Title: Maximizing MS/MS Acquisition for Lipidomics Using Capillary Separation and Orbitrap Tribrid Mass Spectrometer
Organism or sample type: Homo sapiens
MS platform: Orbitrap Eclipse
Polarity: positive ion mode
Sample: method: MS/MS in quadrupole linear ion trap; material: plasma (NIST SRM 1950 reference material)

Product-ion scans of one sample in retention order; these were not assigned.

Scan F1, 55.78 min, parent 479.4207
<peaks>
m/z=88.1120; rel=32
m/z=141.9621; rel=100
m/z=148.9171; rel=14
m/z=167.0960; rel=12
m/z=169.0980; rel=12
m/z=225.1080; rel=18
m/z=225.9040; rel=27
m/z=226.9040; rel=14
m/z=227.2481; rel=28
m/z=240.0190; rel=28
m/z=241.1131; rel=24
m/z=241.8840; rel=15
m/z=297.2021; rel=30
m/z=298.0171; rel=30
m/z=301.0560; rel=13
m/z=301.9540; rel=18
m/z=371.9701; rel=23
m/z=461.2621; rel=27
</peaks>

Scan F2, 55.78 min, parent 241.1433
<peaks>
m/z=54.9740; rel=47
m/z=56.9870; rel=87
m/z=69.0290; rel=75
m/z=70.9550; rel=27
m/z=81.0780; rel=34
m/z=83.0620; rel=66
m/z=95.0330; rel=38
m/z=97.0680; rel=44
m/z=109.0551; rel=23
m/z=121.0790; rel=31
m/z=124.9041; rel=22
m/z=157.0370; rel=44
m/z=159.0041; rel=21
m/z=185.0950; rel=50
m/z=195.0370; rel=25
m/z=199.1011; rel=42
m/z=213.0720; rel=30
m/z=223.1170; rel=100
</peaks>

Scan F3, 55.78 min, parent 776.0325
<peaks>
m/z=356.7680; rel=16
m/z=384.7840; rel=44
m/z=400.9380; rel=14
m/z=426.7240; rel=52
m/z=441.7370; rel=29
m/z=442.8311; rel=11
m/z=468.8590; rel=67
m/z=483.7820; rel=42
m/z=510.9580; rel=100
m/z=514.7941; rel=61
m/z=515.8950; rel=10
m/z=526.9390; rel=17
m/z=543.0000; rel=62
m/z=552.9350; rel=30
m/z=578.9661; rel=49
m/z=591.9050; rel=16
m/z=605.9970; rel=44
m/z=716.0471; rel=60
</peaks>

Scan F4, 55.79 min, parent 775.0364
<peaks>
m/z=314.3500; rel=48
m/z=315.2660; rel=65
m/z=355.8170; rel=17
m/z=383.8110; rel=53
m/z=425.8231; rel=52
m/z=467.7770; rel=40
m/z=482.9010; rel=26
m/z=509.9140; rel=100
m/z=513.7781; rel=58
m/z=514.5780; rel=14
m/z=525.8840; rel=18
m/z=542.0781; rel=46
m/z=552.0900; rel=15
m/z=577.7640; rel=20
m/z=578.0700; rel=26
m/z=590.9141; rel=26
m/z=605.0480; rel=32
m/z=715.0560; rel=57
</peaks>

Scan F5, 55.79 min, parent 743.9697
<peaks>
m/z=356.7401; rel=7
m/z=384.7960; rel=13
m/z=399.7930; rel=9
m/z=400.7980; rel=7
m/z=412.8680; rel=41
m/z=427.7630; rel=31
m/z=441.7430; rel=10
m/z=454.8170; rel=58
m/z=468.8910; rel=7
m/z=469.7621; rel=36
m/z=483.8961; rel=11
m/z=496.8640; rel=62
m/z=510.8020; rel=8
m/z=511.9311; rel=87
m/z=525.9581; rel=21
m/z=538.8770; rel=100
m/z=578.9900; rel=16
m/z=620.9120; rel=79
</peaks>

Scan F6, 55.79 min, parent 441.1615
<peaks>
m/z=99.0210; rel=100
m/z=159.0260; rel=7
m/z=352.1090; rel=32
m/z=356.7591; rel=26
m/z=371.0120; rel=12
</peaks>

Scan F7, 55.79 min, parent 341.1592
<peaks>
m/z=54.9290; rel=9
m/z=57.0440; rel=22
m/z=69.0000; rel=5
m/z=71.0160; rel=9
m/z=73.0151; rel=100
m/z=83.1031; rel=6
m/z=91.0120; rel=88
m/z=95.1280; rel=7
m/z=99.0820; rel=61
m/z=122.9870; rel=5
m/z=137.0540; rel=4
m/z=250.0800; rel=5
m/z=298.9781; rel=5
m/z=325.0391; rel=41
</peaks>

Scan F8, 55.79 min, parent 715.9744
<peaks>
m/z=357.9670; rel=31
m/z=384.8050; rel=28
m/z=386.7690; rel=89
m/z=400.8200; rel=35
m/z=402.0140; rel=29
m/z=428.9940; rel=55
m/z=481.7710; rel=30
m/z=485.7531; rel=27
m/z=510.9390; rel=33
m/z=512.7661; rel=100
m/z=516.7650; rel=38
m/z=523.8640; rel=80
m/z=551.9070; rel=26
m/z=565.9271; rel=44
m/z=580.9850; rel=76
m/z=593.9941; rel=53
m/z=608.0090; rel=40
m/z=657.9290; rel=36
</peaks>

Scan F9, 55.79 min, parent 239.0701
<peaks>
m/z=57.0201; rel=36
m/z=72.9621; rel=32
m/z=83.0210; rel=10
m/z=89.0621; rel=24
m/z=91.0350; rel=53
m/z=95.0300; rel=12
m/z=97.1150; rel=9
m/z=104.9951; rel=23
m/z=109.0520; rel=15
m/z=119.0840; rel=12
m/z=123.0850; rel=16
m/z=133.0380; rel=11
m/z=136.9850; rel=9
m/z=151.0860; rel=17
m/z=154.9721; rel=8
m/z=183.1440; rel=10
m/z=211.1320; rel=8
m/z=221.0921; rel=100
</peaks>

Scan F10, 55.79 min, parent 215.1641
<peaks>
m/z=54.9981; rel=18
m/z=56.9710; rel=15
m/z=67.0260; rel=10
m/z=70.9240; rel=10
m/z=81.0550; rel=10
m/z=99.9510; rel=18
m/z=109.0340; rel=16
m/z=111.1321; rel=14
m/z=121.0141; rel=100
m/z=127.1400; rel=16
m/z=128.0470; rel=17
m/z=145.1791; rel=14
m/z=159.0500; rel=20
m/z=169.0480; rel=12
m/z=173.0380; rel=15
m/z=179.9680; rel=40
m/z=187.2411; rel=14
m/z=197.0910; rel=13
</peaks>

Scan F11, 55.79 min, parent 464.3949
<peaks>
m/z=73.0390; rel=11
m/z=74.0421; rel=11
m/z=91.0670; rel=18
m/z=92.8971; rel=4
m/z=148.8920; rel=10
m/z=151.0130; rel=4
m/z=167.0501; rel=13
m/z=171.1080; rel=9
m/z=223.0741; rel=7
m/z=225.0481; rel=4
m/z=341.8461; rel=5
m/z=343.0331; rel=18
m/z=358.9440; rel=8
m/z=359.2620; rel=7
m/z=360.0000; rel=16
m/z=360.9650; rel=100
m/z=431.1540; rel=51
m/z=435.2900; rel=6
</peaks>

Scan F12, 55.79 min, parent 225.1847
<peaks>
m/z=54.9491; rel=100
m/z=57.0041; rel=12
m/z=69.0060; rel=7
m/z=78.9730; rel=9
m/z=81.0380; rel=30
m/z=105.0561; rel=94
m/z=109.0550; rel=6
m/z=123.0670; rel=5
m/z=137.0690; rel=9
m/z=147.0370; rel=20
m/z=150.9651; rel=6
m/z=209.0240; rel=7
</peaks>

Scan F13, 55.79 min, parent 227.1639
<peaks>
m/z=54.9411; rel=100
m/z=57.0610; rel=5
m/z=68.9401; rel=5
m/z=72.9901; rel=18
m/z=83.0390; rel=54
m/z=100.0851; rel=8
m/z=170.9780; rel=6
m/z=209.1210; rel=6
</peaks>

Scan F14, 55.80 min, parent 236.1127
<peaks>
m/z=55.9120; rel=7
m/z=57.0041; rel=58
m/z=57.9750; rel=13
m/z=58.9151; rel=8
m/z=77.0110; rel=9
m/z=92.9210; rel=5
m/z=95.0321; rel=53
m/z=102.1420; rel=9
m/z=105.0011; rel=9
m/z=110.0781; rel=5
m/z=133.0970; rel=5
m/z=135.0680; rel=5
m/z=140.9610; rel=58
m/z=179.1051; rel=20
m/z=180.0930; rel=39
m/z=208.2030; rel=5
m/z=218.1820; rel=5
m/z=219.0600; rel=100
</peaks>

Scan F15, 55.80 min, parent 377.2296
<peaks>
m/z=59.8941; rel=7
m/z=71.0161; rel=5
m/z=84.9801; rel=6
m/z=89.1000; rel=4
m/z=102.0731; rel=100
m/z=103.0490; rel=7
m/z=105.1430; rel=10
m/z=172.8010; rel=6
m/z=179.1631; rel=7
m/z=237.0800; rel=5
m/z=290.1591; rel=8
m/z=291.0870; rel=10
m/z=293.8210; rel=4
m/z=301.9300; rel=5
m/z=318.3030; rel=6
m/z=336.0930; rel=36
m/z=336.3961; rel=18
m/z=343.3130; rel=8
</peaks>

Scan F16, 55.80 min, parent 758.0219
<peaks>
m/z=184.0020; rel=60
m/z=355.8910; rel=35
m/z=382.7610; rel=39
m/z=383.7540; rel=51
m/z=398.7050; rel=39
m/z=399.1670; rel=26
m/z=399.8151; rel=39
m/z=425.7141; rel=31
m/z=440.8201; rel=38
m/z=456.9750; rel=26
m/z=467.7721; rel=100
m/z=482.8071; rel=45
m/z=483.7130; rel=26
m/z=509.8641; rel=81
m/z=524.8670; rel=78
m/z=552.1140; rel=68
m/z=583.7110; rel=57
m/z=697.0760; rel=32
</peaks>

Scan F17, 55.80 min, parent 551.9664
<peaks>
m/z=221.0280; rel=17
m/z=223.1230; rel=12
m/z=225.1150; rel=11
m/z=239.0560; rel=25
m/z=240.0771; rel=9
m/z=241.1230; rel=18
m/z=297.1380; rel=13
m/z=299.0431; rel=8
m/z=301.0330; rel=12
m/z=354.8380; rel=7
m/z=355.7430; rel=33
m/z=371.1071; rel=13
m/z=382.7500; rel=14
m/z=383.8781; rel=100
m/z=424.8091; rel=8
m/z=425.8210; rel=78
m/z=467.7831; rel=43
m/z=509.9440; rel=16
</peaks>

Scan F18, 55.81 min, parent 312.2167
<peaks>
m/z=57.0061; rel=100
m/z=72.9530; rel=14
m/z=123.1380; rel=16
m/z=147.1540; rel=18
m/z=149.0981; rel=26
m/z=151.1581; rel=16
m/z=165.0740; rel=29
m/z=193.1860; rel=18
m/z=221.1450; rel=43
m/z=222.0860; rel=55
m/z=225.1000; rel=14
m/z=226.0800; rel=27
m/z=231.2250; rel=18
m/z=239.0750; rel=33
m/z=239.9801; rel=53
m/z=249.1691; rel=68
m/z=267.1511; rel=44
m/z=277.1971; rel=19
</peaks>

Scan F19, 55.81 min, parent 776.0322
<peaks>
m/z=358.7350; rel=23
m/z=386.7130; rel=55
m/z=428.9300; rel=31
m/z=443.8201; rel=24
m/z=470.8260; rel=57
m/z=486.0000; rel=33
m/z=497.8141; rel=22
m/z=512.8401; rel=100
m/z=516.4780; rel=31
m/z=516.8671; rel=27
m/z=528.7790; rel=30
m/z=544.8311; rel=50
m/z=554.9790; rel=22
m/z=566.8450; rel=20
m/z=580.9830; rel=51
m/z=593.9410; rel=41
m/z=607.9750; rel=28
m/z=717.9060; rel=44
</peaks>

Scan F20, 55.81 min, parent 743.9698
<peaks>
m/z=184.1020; rel=33
m/z=385.8051; rel=15
m/z=415.0171; rel=14
m/z=430.1371; rel=12
m/z=456.6501; rel=18
m/z=471.8340; rel=22
m/z=498.7830; rel=19
m/z=499.1370; rel=19
m/z=513.3030; rel=21
m/z=513.7881; rel=48
m/z=527.9940; rel=14
m/z=539.0090; rel=22
m/z=540.8720; rel=67
m/z=549.8580; rel=11
m/z=563.8480; rel=16
m/z=580.8330; rel=16
m/z=621.7930; rel=20
m/z=622.8320; rel=100
</peaks>

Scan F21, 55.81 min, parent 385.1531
<peaks>
m/z=72.9751; rel=18
m/z=91.0280; rel=12
m/z=148.9500; rel=30
m/z=166.9660; rel=16
m/z=221.1550; rel=22
m/z=223.0300; rel=24
m/z=225.0750; rel=68
m/z=225.9360; rel=28
m/z=227.0320; rel=100
m/z=239.1930; rel=19
m/z=240.0910; rel=14
m/z=241.0480; rel=31
m/z=297.1390; rel=11
m/z=299.1060; rel=11
m/z=301.0180; rel=23
m/z=358.6841; rel=66
m/z=359.2000; rel=11
m/z=369.1521; rel=14
</peaks>

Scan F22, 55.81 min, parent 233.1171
<peaks>
m/z=56.8970; rel=100
m/z=59.0281; rel=26
m/z=74.0490; rel=27
m/z=82.9310; rel=20
m/z=94.9700; rel=23
m/z=107.1410; rel=32
m/z=109.1440; rel=22
m/z=121.1090; rel=28
m/z=135.1111; rel=26
m/z=148.9521; rel=20
m/z=158.9390; rel=28
m/z=175.0841; rel=17
m/z=176.9951; rel=53
m/z=178.0470; rel=33
m/z=187.1191; rel=30
m/z=191.1180; rel=48
m/z=205.1591; rel=23
m/z=215.1530; rel=26
</peaks>

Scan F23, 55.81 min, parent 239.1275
<peaks>
m/z=57.0370; rel=42
m/z=69.0240; rel=11
m/z=70.9210; rel=11
m/z=73.0490; rel=42
m/z=81.0890; rel=10
m/z=85.0790; rel=11
m/z=89.1260; rel=22
m/z=91.0630; rel=55
m/z=97.0880; rel=11
m/z=105.0741; rel=34
m/z=109.0400; rel=9
m/z=119.1210; rel=10
m/z=123.0170; rel=15
m/z=154.9620; rel=8
m/z=161.1410; rel=10
m/z=179.0411; rel=8
m/z=182.8871; rel=8
m/z=221.0101; rel=100
</peaks>

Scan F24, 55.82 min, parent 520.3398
<peaks>
m/z=85.1180; rel=6
m/z=102.0930; rel=35
m/z=104.1161; rel=55
m/z=149.0830; rel=5
m/z=167.0490; rel=8
m/z=171.0931; rel=5
m/z=183.9841; rel=100
m/z=221.1591; rel=5
m/z=239.1780; rel=4
m/z=298.9790; rel=7
m/z=299.8710; rel=7
m/z=300.2170; rel=4
m/z=502.2460; rel=10
</peaks>

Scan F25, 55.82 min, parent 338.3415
<peaks>
m/z=54.9210; rel=19
m/z=56.9861; rel=100
m/z=68.9821; rel=34
m/z=70.9840; rel=19
m/z=81.9660; rel=20
m/z=83.0660; rel=49
m/z=97.0660; rel=28
m/z=100.0800; rel=52
m/z=111.1111; rel=33
m/z=149.1111; rel=32
m/z=165.1290; rel=54
m/z=182.0340; rel=30
m/z=193.1140; rel=27
m/z=210.1261; rel=49
m/z=213.2201; rel=42
m/z=221.0971; rel=49
m/z=249.2320; rel=65
m/z=267.2890; rel=40
</peaks>

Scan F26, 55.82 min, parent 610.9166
<peaks>
m/z=149.0790; rel=9
m/z=239.1201; rel=13
m/z=240.0440; rel=11
m/z=284.9531; rel=14
m/z=299.0780; rel=11
m/z=299.9350; rel=20
m/z=344.8040; rel=12
m/z=355.0161; rel=58
m/z=356.0540; rel=100
m/z=356.7001; rel=12
m/z=384.7891; rel=8
m/z=426.7510; rel=11
m/z=441.8181; rel=8
m/z=468.8930; rel=24
m/z=483.8540; rel=13
m/z=510.8930; rel=30
m/z=514.7191; rel=10
m/z=542.7411; rel=11
</peaks>

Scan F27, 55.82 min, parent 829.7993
<peaks>
m/z=163.0241; rel=5
m/z=184.0350; rel=26
m/z=523.3710; rel=30
m/z=523.7850; rel=6
m/z=570.6110; rel=100
m/z=645.5170; rel=6
m/z=646.5251; rel=8
</peaks>

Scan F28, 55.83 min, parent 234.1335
<peaks>
m/z=56.9421; rel=14
m/z=70.9800; rel=9
m/z=82.9690; rel=11
m/z=89.0590; rel=11
m/z=99.0530; rel=6
m/z=101.0780; rel=14
m/z=110.9631; rel=43
m/z=122.1380; rel=5
m/z=128.9411; rel=9
m/z=132.9950; rel=5
m/z=155.0230; rel=81
m/z=173.0310; rel=87
m/z=177.9530; rel=13
m/z=197.7801; rel=4
m/z=199.1060; rel=11
m/z=206.0670; rel=11
m/z=217.0690; rel=72
m/z=234.1351; rel=100
</peaks>

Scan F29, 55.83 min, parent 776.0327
<peaks>
m/z=428.6510; rel=76
m/z=429.0410; rel=59
m/z=444.8730; rel=36
m/z=470.8870; rel=49
m/z=472.0141; rel=93
m/z=487.0090; rel=35
m/z=511.7701; rel=44
m/z=512.8630; rel=74
m/z=513.7870; rel=100
m/z=529.9471; rel=39
m/z=545.5240; rel=33
m/z=545.9520; rel=96
m/z=580.7170; rel=36
m/z=581.0480; rel=43
m/z=582.0231; rel=88
m/z=608.0361; rel=37
m/z=608.9730; rel=90
m/z=718.9770; rel=80
</peaks>

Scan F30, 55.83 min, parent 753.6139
<peaks>
m/z=184.0441; rel=100
m/z=185.0840; rel=34
m/z=186.0230; rel=12
</peaks>
